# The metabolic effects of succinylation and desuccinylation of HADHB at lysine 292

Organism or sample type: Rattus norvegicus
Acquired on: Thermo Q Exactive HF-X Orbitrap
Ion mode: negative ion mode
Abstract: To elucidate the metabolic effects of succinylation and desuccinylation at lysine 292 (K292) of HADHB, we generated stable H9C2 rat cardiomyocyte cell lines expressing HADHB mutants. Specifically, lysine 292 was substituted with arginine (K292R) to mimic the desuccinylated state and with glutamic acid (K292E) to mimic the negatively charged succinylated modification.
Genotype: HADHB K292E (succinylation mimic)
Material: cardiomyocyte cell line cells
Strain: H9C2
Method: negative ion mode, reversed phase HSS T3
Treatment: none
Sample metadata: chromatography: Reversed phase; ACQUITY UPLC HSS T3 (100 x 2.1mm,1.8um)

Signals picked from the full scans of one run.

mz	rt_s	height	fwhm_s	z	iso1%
334.843	126	4.2e5	5	-	-
524.929	127	1.3e6	20	-	-
184.061	127	4.4e5	14	-	-
199.059	127	5.9e5	5	-	-
180.015	128	2.2e6	8	-	-
197.048	128	2.0e6	15	-	-
714.296	128	1.8e6	5	1	37
132.047	128	1.3e6	8	-	-
356.643	128	1.1e6	5	-	-
470.141	128	7.7e5	5	-	-
272.441	128	6.3e5	12	-	-
297.443	129	3.2e6	65	-	-
390.133	129	1.7e6	8	-	-
176.038	129	1.5e6	13	-	-
565.238	129	6.5e5	4	-	-
144.991	129	5.3e5	59	-	-
179.038	130	5.7e6	14	-	-
225.994	130	1.1e6	8	-	-
143.034	130	1.6e6	144	-	-
372.118	130	1.2e6	14	-	-
563.295	130	9.9e5	4	-	-
155.045	130	8.7e5	10	-	-
449.206	130	7.6e5	11	-	-
335.135	130	6.1e5	7	-	-
252.991	130	5.1e5	8	-	-
410.074	131	8.5e5	14	-	-
500.228	131	5.5e5	3	-	-
344.045	131	5.4e5	4	-	-
119.068	131	5.3e5	6	-	-
174.946	131	4.5e5	6	-	-
96.976	132	1.6e6	24	-	-
559.171	132	1.4e6	4	-	-
535.080	132	1.1e6	8	-	-
521.218	132	8.0e5	4	-	-
383.506	132	7.1e5	6	-	-
172.142	132	7.0e5	31	-	-
348.074	132	6.7e5	11	-	-
305.084	132	6.2e5	6	-	-
499.172	132	6.1e5	3	-	-
443.989	132	6.0e5	7	-	-
426.054	132	5.9e5	7	-	-
158.126	132	4.6e5	16	-	-
120.074	133	5.0e6	6	-	-
121.081	133	4.7e6	7	1	12
146.090	133	2.3e6	6	-	-
386.032	133	2.3e6	9	-	-
497.174	133	1.8e6	5	-	-
230.096	133	1.7e6	10	-	-
438.208	133	1.4e6	4	-	-
96.977	133	1.2e6	5	-	-
416.228	133	1.1e6	4	-	-
448.031	133	9.7e5	4	-	-
324.030	133	9.2e5	6	-	-
665.286	133	8.4e5	4	-	-
327.066	133	8.4e5	6	-	-
289.110	133	7.6e5	9	-	-
224.108	133	7.1e5	4	-	-
159.092	133	6.6e5	8	-	-
326.027	133	6.2e5	7	-	-
164.123	133	6.2e5	6	-	-
312.097	133	5.1e5	10	-	-
180.041	133	4.7e5	10	-	-
492.142	133	1.8e6	5	-	-
265.065	133	1.2e6	7	-	-
147.096	133	1.0e6	7	-	-
162.107	133	6.4e5	6	-	-
206.101	133	6.3e5	8	-	-
219.076	133	5.7e5	6	-	-
494.140	133	5.6e5	3	-	-
94.980	133	5.1e5	16	-	-
301.058	134	5.2e6	5	1	17
239.059	134	5.1e6	7	1	16
554.144	134	1.2e6	4	-	-
227.139	134	8.4e5	9	-	-
516.189	134	8.3e5	3	-	-
388.028	134	7.6e5	8	-	-
243.083	134	7.2e5	8	-	-
320.127	134	6.7e5	10	-	-
177.040	134	6.2e5	55	-	-
126.030	134	4.8e5	7	-	-
323.041	135	5.8e6	6	-	-
429.156	135	2.7e6	4	-	-
142.065	135	2.0e6	6	-	-
482.960	135	1.9e6	34	-	-
407.175	135	1.7e6	4	-	-
225.064	135	1.4e6	8	-	-
380.997	135	1.4e6	7	-	-
102.026	135	8.1e5	110	-	-
318.997	135	7.5e5	10	-	-
173.117	135	5.0e5	8	-	-
367.087	136	7.4e5	10	-	-
119.038	136	5.5e5	10	-	-
108.044	136	4.4e5	5	-	-
472.276	136	1.0e6	4	-	-
174.022	136	9.7e5	13	-	-
399.234	136	8.0e5	6	-	-
283.954	136	6.0e5	4	-	-
229.155	137	4.5e6	5	1	13
149.076	137	4.9e5	14	-	-
424.103	138	1.3e6	7	-	-
504.943	138	9.6e5	37	-	-
362.039	138	8.1e5	7	-	-
482.727	138	5.7e5	3	-	-
332.844	138	5.5e5	28	-	-
408.089	139	3.4e6	8	1	16
162.055	139	3.0e6	6	-	-
429.134	139	1.4e6	5	-	-
95.024	139	1.2e6	22	-	-
97.039	139	8.6e5	10	-	-
163.039	139	7.1e5	10	-	-
168.045	139	5.6e5	16	-	-
431.132	139	5.4e5	6	-	-
377.946	139	5.1e5	5	-	-
371.994	139	4.8e5	5	-	-
89.995	139	4.7e5	10	-	-
93.033	139	4.4e5	7	-	-
296.008	139	5.1e6	5	-	-
317.992	139	5.1e6	5	-	-
234.008	139	4.6e6	5	1	15
181.005	139	4.3e6	5	1	13
106.040	139	4.1e6	9	-	-
174.059	139	3.0e6	5	-	-
419.053	139	2.9e6	5	1	19
109.040	139	2.7e6	27	-	-
319.989	139	2.2e6	5	-	-
392.120	139	1.5e6	23	-	-
298.005	139	1.4e6	6	-	-
282.966	139	1.4e6	17	-	-
397.072	139	1.2e6	5	-	-
543.313	139	9.2e5	5	-	-
259.985	139	8.1e5	7	-	-
92.024	139	7.9e5	8	-	-
272.441	139	7.8e5	14	-	-
110.035	139	7.2e5	33	-	-
399.069	139	7.1e5	3	-	-
175.061	139	6.8e5	6	-	-
204.042	139	6.0e5	7	-	-
127.014	139	6.0e5	110	-	-
201.076	139	5.8e5	22	-	-
313.949	139	5.5e5	4	-	-
310.045	139	5.3e5	5	-	-
184.061	139	4.5e5	23	-	-
145.050	140	4.1e6	20	-	-
414.588	140	1.2e6	8	-	-
375.950	140	8.4e5	7	-	-
187.061	140	8.1e5	7	-	-
407.151	140	6.8e5	6	-	-
170.901	140	5.9e5	37	-	-
503.691	141	2.2e6	5	2	51
319.097	141	1.3e6	9	-	-
128.016	141	8.5e5	16	-	-
297.944	141	7.3e5	13	-	-
350.076	141	6.9e5	4	-	-
726.375	141	5.8e5	4	-	-
199.059	141	5.3e5	8	-	-
331.018	141	5.2e5	16	-	-
194.936	141	4.9e5	8	-	-
324.132	141	4.8e5	5	-	-
259.129	142	4.1e6	12	1	15
342.566	142	1.4e6	11	2	41
541.685	142	1.1e6	6	-	-
364.074	142	9.2e5	7	-	-
986.395	142	7.7e5	5	-	-
154.919	142	4.5e5	22	-	-
124.051	142	4.5e5	10	-	-
728.155	142	3.1e6	7	1	31
129.064	142	3.1e6	7	-	-
96.976	142	1.3e6	26	-	-
535.872	142	7.0e5	60	-	-
261.961	142	6.6e5	25	-	-
88.011	142	5.8e5	34	-	-
133.050	142	5.6e5	7	-	-
223.030	142	4.3e5	7	-	-
183.076	143	8.3e5	6	-	-
569.773	143	7.3e5	4	-	-
750.134	143	7.2e5	3	-	-
899.375	144	3.9e6	6	1	41
217.064	144	3.0e6	7	-	-
363.572	144	2.5e6	8	-	-
460.174	144	1.2e6	5	-	-
85.065	144	1.1e6	7	-	-
198.975	144	7.5e5	46	-	-
271.443	144	5.2e5	8	-	-
169.061	144	4.4e5	8	-	-
271.939	145	3.1e6	48	1	16
921.355	145	1.0e6	7	-	-
129.040	145	9.2e5	18	-	-
128.671	145	6.3e5	4	-	-
129.440	145	5.2e5	4	-	-
440.131	145	4.3e6	6	1	21
535.082	145	1.6e6	17	2	40
305.022	145	1.2e6	61	-	-
462.114	145	9.7e5	5	-	-
273.145	145	8.1e5	5	-	-
823.368	145	6.2e5	4	-	-
219.562	146	4.7e6	6	2	27
190.053	146	2.5e6	10	-	-
370.580	146	1.2e6	9	-	-
787.396	146	7.5e5	5	-	-
126.030	146	5.7e5	7	-	-
